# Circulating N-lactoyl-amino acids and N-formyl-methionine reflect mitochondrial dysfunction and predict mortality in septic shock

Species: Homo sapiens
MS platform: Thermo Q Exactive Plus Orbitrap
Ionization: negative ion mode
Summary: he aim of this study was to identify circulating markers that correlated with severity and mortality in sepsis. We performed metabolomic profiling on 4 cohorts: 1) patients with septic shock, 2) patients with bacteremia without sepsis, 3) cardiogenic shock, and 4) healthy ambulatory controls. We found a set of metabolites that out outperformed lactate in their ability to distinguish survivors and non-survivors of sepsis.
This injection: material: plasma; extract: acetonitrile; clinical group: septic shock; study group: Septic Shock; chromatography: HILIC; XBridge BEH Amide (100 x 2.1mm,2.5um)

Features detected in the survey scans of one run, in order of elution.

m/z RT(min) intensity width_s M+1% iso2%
125.993 5.84 1.3e5 21 - -
727.020 5.86 3.7e5 8 - -
117.019 5.86 3.4e5 6 - -
121.044 5.86 3.3e5 5 - -
387.278 5.86 2.8e5 15 - -
659.001 5.86 1.9e5 9 - -
223.038 5.86 1.6e5 9 - -
469.368 5.86 1.6e5 21 - -
636.043 5.86 1.5e5 8 - -
698.024 5.86 1.4e5 13 - -
141.030 5.88 6.1e5 31 - -
304.846 5.88 5.6e5 17 - -
222.912 5.88 4.6e5 13 - -
616.497 5.88 4.5e5 14 - -
305.195 5.88 3.0e5 11 - -
125.036 5.88 1.8e5 6 - -
140.897 5.88 1.5e5 34 - -
495.056 5.90 7.3e5 7 - -
141.002 5.90 5.3e5 20 - -
743.045 5.90 5.0e5 6 - -
661.043 5.90 3.9e5 6 - -
920.046 5.90 2.9e5 15 68 -
171.028 5.90 2.8e5 33 - -
932.026 5.90 2.0e5 15 - -
109.041 5.90 1.5e5 18 - -
444.985 5.90 1.4e5 25 - -
691.194 5.90 1.2e5 31 - -
822.007 5.92 6.1e5 14 - -
801.087 5.92 5.1e5 6 - -
577.059 5.92 4.7e5 6 - -
210.050 5.92 4.7e5 6 - -
619.020 5.92 3.2e5 32 - -
155.033 5.92 3.2e5 36 - -
469.002 5.92 2.7e5 11 - -
825.048 5.92 2.6e5 8 - -
554.040 5.92 2.2e5 17 - -
701.023 5.92 1.9e5 17 - -
207.008 5.92 1.3e5 16 - -
321.080 5.92 1.2e5 15 - -
258.047 5.94 3.1e5 8 - -
340.051 5.94 3.0e5 5 - -
400.071 5.94 2.9e5 8 - -
140.009 5.94 1.9e5 20 - -
741.006 5.94 1.7e5 18 - -
124.999 5.94 1.4e5 13 - -
82.114 5.94 1.4e5 20 - -
123.956 5.94 1.2e5 10 - -
222.909 5.96 4.5e5 18 - -
176.044 5.96 2.0e5 7 - -
874.486 5.96 1.8e5 11 - -
215.010 5.96 1.2e5 14 - -
109.986 5.96 1.1e5 25 - -
517.061 5.98 6.7e5 8 - -
96.009 5.98 2.5e5 8 - -
372.027 5.98 1.8e5 12 - -
73.002 5.98 1.7e5 21 - -
272.087 5.98 1.6e5 5 - -
514.051 6.00 6.0e5 7 - -
459.059 6.00 4.8e5 8 - -
599.065 6.00 4.2e5 6 - -
596.054 6.00 3.8e5 7 - -
681.067 6.00 2.9e5 5 - -
678.057 6.00 2.6e5 7 - -
318.069 6.00 2.6e5 10 - -
114.020 6.00 1.9e5 15 - -
208.020 6.00 1.7e5 9 - -
290.023 6.00 1.6e5 15 - -
169.023 6.00 1.5e5 5 - -
111.020 6.00 1.0e5 8 - -
141.028 6.02 6.7e5 23 - -
295.052 6.02 6.2e5 8 - -
377.055 6.02 5.5e5 8 - -
118.970 6.02 2.6e5 32 - -
174.038 6.02 1.9e5 9 - -
541.062 6.02 1.9e5 8 - -
72.009 6.02 1.6e5 39 - -
116.072 6.02 1.3e5 7 - -
223.032 6.04 6.9e5 16 - -
113.036 6.04 2.9e5 8 - -
362.982 6.04 2.7e5 32 - -
511.027 6.04 1.8e5 28 - -
623.065 6.04 1.6e5 6 - -
115.077 6.04 1.4e5 14 - -
226.028 6.04 1.4e5 12 - -
141.034 6.05 6.8e5 9 - -
237.049 6.05 5.9e5 6 - -
193.035 6.05 3.6e5 7 - -
838.043 6.05 3.3e5 9 - -
319.052 6.05 2.8e5 6 - -
124.047 6.05 1.4e5 22 - -
140.993 6.07 7.0e5 7 - -
129.056 6.07 1.5e5 15 - -
332.035 6.09 4.5e5 6 - -
414.037 6.09 3.2e5 6 - -
313.135 6.09 2.5e5 5 - -
183.014 6.09 2.3e5 36 - -
471.121 6.09 2.1e5 5 - -
204.971 6.09 1.8e5 8 - -
239.078 6.09 1.5e5 8 - -
263.020 6.09 1.4e5 32 - -
367.106 6.11 6.1e5 5 - -
448.112 6.11 5.9e5 5 - -
228.049 6.11 4.7e5 5 - -
338.095 6.11 4.6e5 5 - -
368.977 6.11 3.9e5 27 - -
250.081 6.11 3.3e5 7 - -
454.133 6.11 3.3e5 5 - -
373.126 6.11 3.2e5 5 - -
496.041 6.11 3.0e5 6 - -
168.078 6.11 2.9e5 7 - -
420.098 6.11 2.2e5 5 - -
102.056 6.11 2.1e5 5 - -
352.997 6.11 2.0e5 5 - -
141.051 6.11 1.6e5 9 - -
502.101 6.11 1.5e5 5 - -
292.003 6.11 1.1e5 8 - -
141.033 6.13 5.8e5 5 - -
286.974 6.13 2.2e5 10 - -
304.844 6.15 4.7e5 11 - -
450.980 6.15 4.6e5 23 - -
647.972 6.15 3.6e5 15 51 -
770.977 6.15 2.2e5 22 - -
140.989 6.15 2.0e5 8 - -
101.011 6.15 1.8e5 17 - -
659.002 6.15 1.7e5 16 - -
141.062 6.15 1.5e5 23 - -
897.946 6.17 2.8e5 13 - -
606.971 6.17 2.8e5 16 - -
802.953 6.17 2.7e5 11 - -
782.957 6.17 1.9e5 9 - -
493.009 6.17 1.6e5 11 - -
950.927 6.17 1.6e5 14 - -
537.017 6.19 5.6e5 32 - -
710.480 6.19 4.1e5 15 - -
128.005 6.19 3.7e5 11 - -
387.060 6.19 3.3e5 29 - -
739.502 6.19 3.3e5 8 - -
79.452 6.19 3.3e5 9 - -
96.759 6.19 2.4e5 32 - -
126.006 6.19 2.4e5 10 - -
821.504 6.19 2.3e5 6 - -
944.007 6.19 2.3e5 7 - -
903.508 6.19 2.2e5 10 - -
815.942 6.19 2.1e5 10 - -
166.994 6.19 1.7e5 23 - -
898.448 6.19 1.5e5 11 - -
532.983 6.21 7.3e5 22 51 -
70.340 6.21 6.7e5 10 - -
680.958 6.21 5.7e5 20 - -
809.021 6.21 5.4e5 7 - -
914.986 6.21 5.1e5 8 - -
721.959 6.21 5.0e5 14 - -
885.964 6.21 4.4e5 8 - -
669.479 6.21 4.4e5 10 51 -
387.279 6.21 3.8e5 10 - -
833.485 6.21 3.4e5 8 - -
729.975 6.21 3.2e5 10 - -
845.465 6.21 2.9e5 15 117 -
73.002 6.21 2.8e5 9 - -
884.957 6.21 2.5e5 25 - -
587.476 6.21 2.5e5 10 - -
722.461 6.21 1.6e5 10 - -
84.991 6.21 8.2e4 30 - -
832.984 6.23 7.1e5 8 - -
575.496 6.23 5.3e5 9 - -
657.499 6.23 4.8e5 8 - -
873.985 6.23 4.8e5 8 - -
860.995 6.23 4.4e5 8 - -
616.497 6.23 4.4e5 10 75 -
594.990 6.23 4.3e5 30 45 -
803.962 6.23 4.2e5 10 - -
862.003 6.23 4.1e5 9 - -
768.021 6.23 4.0e5 6 - -
76.257 6.23 3.8e5 32 - -
635.991 6.23 3.6e5 10 - -
386.772 6.23 3.5e5 10 - -
553.988 6.23 3.5e5 11 - -
688.974 6.23 3.4e5 14 - -
780.503 6.23 3.2e5 7 - -
741.957 6.23 2.8e5 8 - -
676.993 6.23 2.5e5 13 - -
639.957 6.23 2.3e5 16 - -
856.944 6.23 2.3e5 15 - -
140.009 6.23 2.1e5 7 - -
966.958 6.23 1.9e5 22 - -
673.029 6.23 1.9e5 31 - -
70.339 6.23 1.6e5 31 - -
756.039 6.23 1.4e5 6 - -
210.008 6.23 1.1e5 10 - -
751.482 6.25 5.6e5 7 - -
411.991 6.25 5.5e5 33 - -
534.017 6.25 4.6e5 9 - -
838.043 6.25 3.1e5 6 - -
113.993 6.25 3.1e5 34 - -
932.025 6.25 2.6e5 6 - -
97.027 6.25 2.5e5 5 - -
955.987 6.25 2.3e5 10 - -
938.946 6.25 2.3e5 16 - -
897.508 6.25 2.2e5 32 - -
289.012 6.25 2.1e5 20 - -
553.014 6.25 2.1e5 21 - -
701.024 6.25 2.0e5 8 - -
616.020 6.25 2.0e5 32 - -
763.462 6.25 1.9e5 17 - -
512.987 6.25 1.9e5 9 - -
886.468 6.25 1.6e5 9 - -
404.003 6.25 1.6e5 7 - -
331.000 6.25 1.6e5 23 - -
70.451 6.25 1.6e5 11 - -
272.013 6.25 1.4e5 26 - -
106.986 6.26 3.8e5 21 - -
81.991 6.26 3.4e5 23 - -
545.973 6.26 3.0e5 7 - -
565.969 6.26 2.0e5 11 - -
124.998 6.26 1.2e5 9 - -
774.941 6.26 1.2e5 9 - -
413.170 6.28 6.5e5 5 - -
401.130 6.28 3.0e5 3 - -
598.955 6.28 2.7e5 18 - -
108.007 6.28 2.5e5 9 - -
663.047 6.30 6.7e5 3 27 -
87.009 6.30 5.2e5 17 - -
769.012 6.30 2.4e5 3 - -
745.051 6.30 2.4e5 3 - -
143.035 6.30 2.1e5 15 - -
341.109 6.30 2.0e5 3 - -
703.040 6.30 1.3e5 5 - -
125.025 6.30 1.1e5 5 - -
84.009 6.30 9.5e4 6 - -
131.046 6.32 6.5e5 3 - -
168.078 6.32 5.6e5 7 - -
166.984 6.32 5.3e5 6 - -
621.036 6.32 3.4e5 5 24 -
286.974 6.32 3.2e5 15 - -
165.040 6.32 2.7e5 13 - -
539.033 6.32 2.6e5 5 - -
457.031 6.32 2.5e5 5 - -
174.088 6.32 2.5e5 5 - -
76.970 6.32 2.2e5 4 - -
395.056 6.32 2.2e5 5 - -
687.008 6.32 2.1e5 5 58 -
367.105 6.32 2.1e5 5 - -
105.019 6.32 2.1e5 10 - -
605.005 6.32 1.8e5 6 - -
357.030 6.32 1.6e5 4 - -
131.083 6.32 1.6e5 5 - -
113.036 6.32 1.5e5 17 - -
127.051 6.32 1.4e5 11 - -
191.056 6.32 1.2e5 15 - -
373.126 6.32 1.1e5 5 - -
136.052 6.32 1.1e5 22 - -
283.030 6.32 1.1e5 7 - -
197.093 6.32 9.2e4 7 - -
126.017 6.32 9.1e4 22 - -
97.030 6.32 7.9e4 6 - -
89.043 6.32 5.2e4 13 - -
671.077 6.34 6.1e5 5 48 -
693.059 6.34 5.5e5 5 43 30
146.046 6.34 4.9e5 6 - -
147.030 6.34 4.3e5 8 - -
132.030 6.34 3.9e5 11 - -
166.015 6.34 3.0e5 5 - -
122.025 6.34 2.6e5 22 - -
342.000 6.34 2.5e5 4 - -
201.026 6.34 2.0e5 10 - -
173.057 6.34 1.9e5 6 - -
351.009 6.34 1.8e5 7 - -
128.035 6.34 1.7e5 13 - -
431.023 6.34 1.6e5 6 - -
164.978 6.34 1.6e5 13 - -
261.073 6.34 1.5e5 6 - -
78.265 6.34 1.3e5 8 - -
80.012 6.34 1.2e5 13 - -
212.066 6.34 1.1e5 5 - -
103.004 6.34 1.0e5 22 - -
228.024 6.34 8.4e4 5 - -
96.970 6.34 8.3e4 15 - -
316.115 6.34 8.2e4 6 - -
644.998 6.34 6.2e4 7 - -
117.017 6.36 2.1e5 7 - -
115.004 6.36 2.0e5 22 - -
92.026 6.36 7.5e4 21 - -
152.046 6.36 7.3e4 13 - -
174.041 6.36 6.3e4 6 - -
106.041 6.36 5.7e4 18 - -
391.002 6.36 5.4e4 5 - -
102.056 6.36 5.2e4 21 - -
92.044 6.36 5.1e4 6 - -
122.036 6.36 3.4e4 10 - -
204.971 6.38 4.3e5 16 - -
129.019 6.38 4.2e5 16 - -
91.030 6.38 1.8e5 17 - -
227.087 6.38 8.4e4 22 - -
114.933 6.38 3.4e4 5 - -
100.986 6.40 6.6e5 16 - -
112.937 6.40 5.6e5 5 - -
119.035 6.40 4.1e5 538 - -
396.115 6.40 1.2e5 5 - -
82.003 6.40 7.2e4 10 - -
82.954 6.40 6.5e4 18 - -
141.041 6.40 6.1e4 11 - -
127.948 6.40 4.7e4 5 - -
120.057 6.40 4.2e4 17 - -
239.040 6.40 4.0e4 7 - -
98.949 6.40 3.9e4 17 - -
154.069 6.40 3.7e4 6 - -
138.999 6.40 3.2e4 9 - -
256.237 6.40 3.0e4 17 - -
155.046 6.42 1.2e5 17 - -
215.068 6.44 6.7e5 9 7 -
255.060 6.44 2.6e5 7 - -
255.048 6.44 1.9e5 7 - -
352.946 6.44 1.3e5 15 - -
434.949 6.44 1.2e5 9 - -
277.042 6.44 1.1e5 7 - -
144.976 6.44 9.5e4 11 - -
310.935 6.44 6.0e4 10 - -
162.960 6.44 5.3e4 11 - -
359.045 6.44 5.1e4 5 - -
344.958 6.44 4.9e4 9 - -
556.944 6.44 4.9e4 11 - -
184.073 6.44 4.8e4 12 - -
540.913 6.44 4.6e4 7 - -
622.917 6.44 3.6e4 5 - -
376.907 6.44 3.5e4 7 - -
257.045 6.44 3.0e4 6 - -
353.150 6.46 6.6e5 15 - -
416.145 6.46 6.3e5 9 - -
101.025 6.46 6.2e5 23 - -
185.076 6.46 5.4e5 12 - -
105.038 6.46 3.4e5 17 - -
229.094 6.46 2.7e5 13 - -
389.126 6.46 2.1e5 12 - -
285.990 6.46 1.8e5 10 - -
508.219 6.46 1.7e5 9 - -
270.943 6.46 1.3e5 12 - -
93.010 6.46 1.2e5 23 - -
182.989 6.46 1.0e5 13 - -
90.019 6.46 1.0e5 22 - -
516.952 6.46 9.4e4 9 - -
435.153 6.46 8.8e4 11 - -
391.123 6.46 7.3e4 10 - -
392.938 6.46 6.9e4 9 - -
499.219 6.46 6.7e4 9 - -
474.941 6.46 6.5e4 10 - -
129.092 6.46 6.3e4 17 - -
188.939 6.46 5.5e4 12 - -
614.986 6.46 4.8e4 6 - -
171.041 6.46 4.5e4 10 - -
325.114 6.46 4.1e4 5 - -
302.948 6.46 4.0e4 6 - -
458.910 6.46 3.6e4 5 - -
311.097 6.46 3.4e4 6 - -
384.951 6.46 3.2e4 6 - -
172.958 6.48 6.8e5 9 - -
96.960 6.48 6.4e5 5 - -
193.035 6.48 1.8e5 13 - -
352.146 6.48 1.0e5 13 - -
335.139 6.48 9.0e4 11 - -
123.048 6.48 8.5e4 15 - -
415.142 6.48 7.6e4 7 - -
101.981 6.48 6.8e4 12 - -
541.199 6.48 6.3e4 6 - -
262.955 6.48 6.1e4 12 - -
220.945 6.48 5.0e4 16 - -
232.979 6.48 5.0e4 6 - -
344.006 6.51 2.5e5 7 - -
365.988 6.51 4.8e4 5 - -
112.040 6.51 4.8e4 17 - -
126.031 6.51 4.7e4 18 - -
165.005 6.51 3.6e4 12 - -
119.976 6.51 3.3e4 9 - -
208.935 6.51 3.3e4 5 - -
274.105 6.53 3.6e5 6 11 -
342.998 6.53 1.8e5 5 - -
96.957 6.53 1.7e5 6 - -
318.020 6.53 5.2e4 9 - -
112.999 6.53 3.1e4 16 - -
178.963 6.55 5.8e5 6 - -
97.960 6.55 5.1e5 6 - -
79.957 6.55 2.5e5 4 - -
402.805 6.55 2.3e5 6 - -
120.938 6.55 1.5e5 7 - -
411.021 6.55 1.2e5 6 - -
522.754 6.55 1.1e5 5 - -
114.934 6.55 9.4e4 7 - -
136.953 6.55 7.4e4 7 - -
262.869 6.55 6.7e4 5 - -
95.952 6.55 5.0e4 6 - -
88.988 6.57 7.2e5 6 - -
238.892 6.57 6.0e5 7 - -
230.031 6.57 5.6e5 7 - -
260.873 6.57 5.4e5 7 - -
336.859 6.57 4.1e5 5 - -
342.877 6.57 2.5e5 7 - -
358.841 6.57 2.4e5 5 - -
240.938 6.57 2.3e5 10 - -
456.808 6.57 2.2e5 5 - -
218.905 6.57 2.0e5 5 - -
380.823 6.57 1.8e5 5 - -
